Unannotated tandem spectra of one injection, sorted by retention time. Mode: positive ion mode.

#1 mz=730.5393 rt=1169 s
236.9382 302
680.2216 428
680.7388 999

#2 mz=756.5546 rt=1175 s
295.2364 79
387.2160 50
443.1226 68
445.1458 57
450.0732 173
467.9063 69
474.2291 680
476.1140 753
478.1766 55
492.1498 470
493.5598 45
494.1496 426
501.6841 124
502.2098 999
504.0098 200
504.5791 45
507.9353 58
519.9196 696
520.7449 94
522.2038 455
546.2700 175
549.3091 81
572.5827 44
573.2269 324
668.5529 53
682.2364 63
695.0219 84
697.1348 42
701.7438 42
711.3826 46
737.9912 64
738.6584 106

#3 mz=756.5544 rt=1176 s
443.5069 65
450.0222 220
474.1469 178
476.1938 999
477.7253 41
491.8697 147
494.0768 737
496.1690 75
500.4034 144
502.1893 877
504.1666 388
518.2712 93
520.1849 787
521.5482 48
522.1769 89
572.9998 94
584.8207 47
587.3320 49
603.9277 64
626.5840 41
669.0919 105
738.2308 42

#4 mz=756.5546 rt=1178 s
395.1524 66
442.8832 62
449.9921 94
474.2108 173
476.1263 999
478.0025 63
492.0168 261
494.1623 395
502.1199 815
503.7572 92
504.2969 301
520.1960 366
522.1718 154
522.8081 44
546.2305 49
573.3047 170
614.3195 58
636.1401 67
696.7648 170

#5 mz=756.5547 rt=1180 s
318.9921 72
420.4161 45
450.3444 218
474.2705 126
476.0533 999
478.0399 278
492.1663 431
493.5906 143
494.1329 326
496.0136 69
500.1881 221
501.6603 164
502.1756 884
504.1515 406
520.0888 751
522.0934 189
528.1765 50
546.3859 184
548.9932 109
573.2885 117
669.1742 113
695.9648 145
697.1368 91

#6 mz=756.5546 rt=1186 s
445.8502 66
450.1253 318
474.2170 403
476.1044 964
478.2353 151
490.2301 117
492.0650 326
494.0298 426
500.0495 116
500.6712 51
502.1516 999
504.2413 381
518.0342 165
520.2228 982
521.9506 118
528.1004 113
546.3891 77
572.7618 175
573.3015 391
615.2043 90
630.1847 69
707.4899 126

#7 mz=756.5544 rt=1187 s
247.2088 51
392.3655 52
450.1986 122
468.1650 72
474.1311 369
475.9976 918
478.1524 103
492.1776 273
494.1273 279
496.2268 48
500.2892 105
502.0911 999
503.7173 76
504.3474 229
517.3994 45
518.0488 111
519.5807 77
520.1305 560
522.1934 127
528.3177 136
546.4040 175
549.3126 41
573.2470 80
574.4423 108
694.9224 41
697.2032 53

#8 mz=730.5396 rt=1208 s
236.9558 269
680.2269 416
680.7349 999

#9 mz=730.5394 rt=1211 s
236.9364 269
680.0866 170
680.6671 999

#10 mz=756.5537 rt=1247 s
419.3126 95
473.7806 62
474.3277 663
478.3161 139
491.5948 88
492.2490 256
496.3000 271
500.2602 384
504.2786 301
518.1627 239
519.8679 46
522.2850 634
549.4929 73
572.2520 141
573.5448 453
615.1927 42
627.5844 56
696.1114 142
697.0342 999
697.6047 97
713.3336 65

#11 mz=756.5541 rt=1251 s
393.1389 116
446.1137 213
474.2395 189
476.1213 79
478.1408 526
492.2006 172
496.1570 504
500.2385 551
504.4578 108
518.1731 196
522.3135 309
572.5046 398
586.8771 448
696.1915 582
696.9951 270
697.5073 999

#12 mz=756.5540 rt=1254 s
451.1187 56
474.2963 77
478.0445 128
492.3310 133
496.2022 110
500.2071 319
503.8719 51
504.3860 286
505.6159 54
518.3686 90
520.1162 49
522.0464 211
546.3057 47
571.3700 61
572.1172 48
573.2998 85
613.4339 115
695.2512 70
696.2399 448
696.7665 177
697.2938 999
706.8752 59
713.0594 91
720.7867 52

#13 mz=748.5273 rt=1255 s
292.3470 50
359.0636 141
388.2074 218
390.1244 999
730.1850 49

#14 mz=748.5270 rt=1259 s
292.1222 62
359.2253 127
362.2013 52
388.0484 186
390.1222 999
563.3638 61
730.2134 80

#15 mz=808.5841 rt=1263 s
476.1835 262
478.2867 266
494.1628 146
495.0386 44
496.0937 117
497.2926 88
498.7395 86
502.1979 84
504.1579 944
504.7814 49
522.1332 517
526.1803 999
528.3563 73
544.1567 522
550.1000 45
551.2439 172
552.1749 146
554.2357 461
569.2255 106
570.2441 170
572.3389 93
623.3620 118
625.2382 81
667.2846 162
744.8978 78
758.8683 132
773.0419 46
780.3996 57

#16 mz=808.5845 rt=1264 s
283.0121 42
415.8224 52
478.1731 300
479.2122 94
494.3797 67
497.4742 129
502.5878 56
503.8741 75
504.3810 518
522.0892 773
526.2285 999
543.4691 59
544.1528 157
550.6382 99
552.5402 78
570.0325 123
572.0567 166
624.7255 67
625.2984 140
667.2452 358
748.1806 41
790.3632 66

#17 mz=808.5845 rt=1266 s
476.0923 129
478.0239 249
494.1975 81
496.2491 107
497.2865 56
502.2335 123
503.7696 100
504.2741 930
522.2579 708
526.1644 999
528.3742 163
543.9540 326
551.3262 73
552.1531 109
553.9147 183
554.5346 161
569.6215 145
570.1793 272
580.3410 65
625.1428 318
634.3146 66
649.4532 43
667.2169 347
748.5498 77
758.2805 41
789.9677 47

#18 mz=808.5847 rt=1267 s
339.2344 104
355.0968 41
476.2334 93
478.1730 338
494.1416 151
496.2706 43
502.4703 44
504.0771 745
520.2390 53
522.1530 999
525.4658 41
526.1803 842
528.2231 57
544.1464 141
550.1216 110
551.2924 47
552.3042 63
554.0788 149
554.6301 55
569.8424 366
570.5948 96
625.0987 227
667.2658 404
695.6581 52
747.9529 115
789.4725 86
790.5291 62

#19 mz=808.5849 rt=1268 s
339.1566 81
475.9564 51
478.3351 270
502.4102 55
504.2252 393
522.1321 453
526.1718 999
569.9624 119
625.1747 254
667.1509 188

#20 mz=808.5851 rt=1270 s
239.9541 46
476.1655 60
478.2628 190
493.5474 53
496.0257 59
502.1804 72
504.1974 540
520.1617 106
522.1778 782
522.7990 56
526.1466 999
530.3577 43
544.1603 223
552.1497 49
554.4022 46
570.1961 322
572.3401 59
622.9692 68
625.3323 108
666.3190 66
667.4186 137

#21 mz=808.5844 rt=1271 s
339.3018 107
478.2327 246
502.3120 47
504.2227 537
522.2117 817
526.0990 999
528.2268 49
544.0638 116
550.2374 42
552.1896 57
569.6390 66
570.2365 276
580.3643 53
624.9863 99
625.5529 83
635.2894 94
667.2424 163
689.9362 59

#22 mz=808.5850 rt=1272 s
313.3606 57
338.9618 50
478.1302 261
496.1752 43
504.1546 387
522.1870 706
526.1305 999
550.1859 48
552.1707 439
570.1887 438
625.4150 71
720.6885 53

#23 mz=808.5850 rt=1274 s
474.2690 47
476.1443 47
478.1089 282
504.1599 357
522.1470 691
526.1713 999
543.8724 142
552.1815 121
554.2795 42
570.0681 272
598.1561 45
625.1730 144
649.1753 42
666.6221 92
667.3860 192
712.5862 42

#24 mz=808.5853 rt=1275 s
339.2578 123
478.1866 130
490.8553 87
495.9570 106
504.2105 559
521.6110 55
522.1602 831
526.0696 999
544.1274 236
550.9535 44
552.1509 151
554.2472 109
569.4784 64
570.1147 374
605.1363 69
625.3074 312
648.1901 41
667.4346 181
695.7944 58

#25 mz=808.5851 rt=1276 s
478.1987 264
504.1379 240
504.7307 67
522.2162 802
526.1537 999
543.9435 214
552.2703 481
569.5933 130
570.2285 291
572.1389 69
625.3144 272
667.4439 66

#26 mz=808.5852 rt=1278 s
339.2375 68
478.2504 348
496.0790 151
504.0966 754
522.1277 783
526.2004 999
544.0354 261
552.2054 198
570.1105 294
625.1369 210
635.2587 42
667.0917 109
689.3457 43

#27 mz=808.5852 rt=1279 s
339.1382 61
478.2103 224
496.0775 165
503.4995 47
504.1810 486
521.3391 45
522.1990 999
525.9098 156
526.4362 379
544.1273 177
552.2535 257
570.3293 188
625.2769 205
748.1094 59

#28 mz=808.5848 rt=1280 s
478.2207 155
493.4482 60
496.1773 172
504.1183 661
522.1669 999
526.0838 879
544.3834 60
552.0686 541
568.8723 62
570.0870 255
570.6136 55
625.2795 110
790.7137 42

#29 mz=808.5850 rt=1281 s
339.2415 109
478.2820 511
491.9998 74
496.0604 295
504.0830 657
504.9400 82
522.0948 842
526.0789 999
544.0634 199
550.6075 81
552.2295 371
570.0490 204
625.2139 211
635.1216 41
667.5630 86
790.3402 65

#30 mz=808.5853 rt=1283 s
447.7289 63
478.0405 630
496.1951 279
504.0997 999
522.0893 965
526.1793 933
544.1234 339
547.8763 113
552.1063 625
570.1315 381
624.9357 80
625.4559 111
666.4518 63
690.7272 84

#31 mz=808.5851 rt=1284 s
313.2770 60
419.4403 51
478.2288 636
494.4288 77
496.3030 301
504.1964 616
522.0762 771
526.0839 999
544.3045 153
552.2433 778
570.2681 319
601.6138 47
605.3698 56
625.2544 185
691.0892 141
789.3642 44

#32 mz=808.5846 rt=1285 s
372.0146 52
478.1686 487
496.1716 356
504.1055 802
522.1549 477
526.2766 999
544.1237 184
552.1335 436
569.6710 67
570.3183 191
624.6961 135
667.2970 89
671.3215 140
771.4583 108
790.9011 49

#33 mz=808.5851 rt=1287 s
478.2411 349
496.2130 218
504.1270 513
521.3930 79
522.2398 610
526.1531 999
544.1903 71
552.3297 268
569.9562 139
625.1544 123

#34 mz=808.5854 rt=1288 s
478.1790 506
495.9187 205
504.2526 550
521.8667 324
522.4713 232
526.1346 999
543.9855 204
552.1035 474
570.0803 261
625.2102 159

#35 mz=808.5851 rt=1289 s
324.7482 133
387.1324 53
478.1312 505
486.1085 51
496.1691 482
504.1324 904
522.1498 891
526.1630 738
544.3137 157
552.0711 623
570.0566 999
625.3615 358
690.6306 50
698.1711 62
732.3231 54

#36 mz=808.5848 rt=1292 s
422.1069 47
450.0661 58
475.6614 119
478.1458 477
496.1713 519
502.1784 115
504.1416 877
522.1382 981
526.1274 999
537.1725 82
544.1512 254
546.2451 88
552.2224 699
569.7754 147
570.2966 128
625.1835 335
711.6763 54

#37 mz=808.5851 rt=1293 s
339.0999 51
419.1747 41
478.2536 383
496.1217 426
504.0878 558
504.6119 47
521.6041 222
522.1961 943
526.1090 999
543.9645 110
551.8792 329
552.3878 219
570.0876 75
604.8923 59
624.7822 86
691.1125 52
798.6326 78

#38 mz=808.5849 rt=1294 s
476.4065 54
478.1511 355
478.6631 52
495.9930 368
503.7585 75
504.3152 205
522.0508 678
526.1460 999
544.0511 98
552.1142 477
552.7060 46
570.1626 209
624.0693 65
625.1250 105
633.9030 41

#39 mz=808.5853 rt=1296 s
339.1323 44
478.2268 330
496.0732 215
504.1373 317
522.1948 781
526.1616 999
543.7128 80
544.2313 60
551.9951 165
552.4966 66
570.2547 389
605.1373 44
625.3716 281

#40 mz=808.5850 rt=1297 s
338.9931 90
342.9001 78
445.1464 81
450.4996 48
478.2253 440
496.0590 186
504.0848 659
504.6949 46
522.1054 606
525.4078 75
526.1884 999
544.1461 125
552.2862 331
554.2007 63
570.0800 116
622.4505 40
624.9554 109
625.4678 161
671.4526 52
689.5858 63

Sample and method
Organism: Homo sapiens
Preparation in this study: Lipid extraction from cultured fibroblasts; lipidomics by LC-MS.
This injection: treatment: mock infection; material: fibroblast cells
Data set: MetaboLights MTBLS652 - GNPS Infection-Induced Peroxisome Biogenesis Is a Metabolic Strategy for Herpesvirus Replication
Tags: GNPS Metabolomics MetaboLights
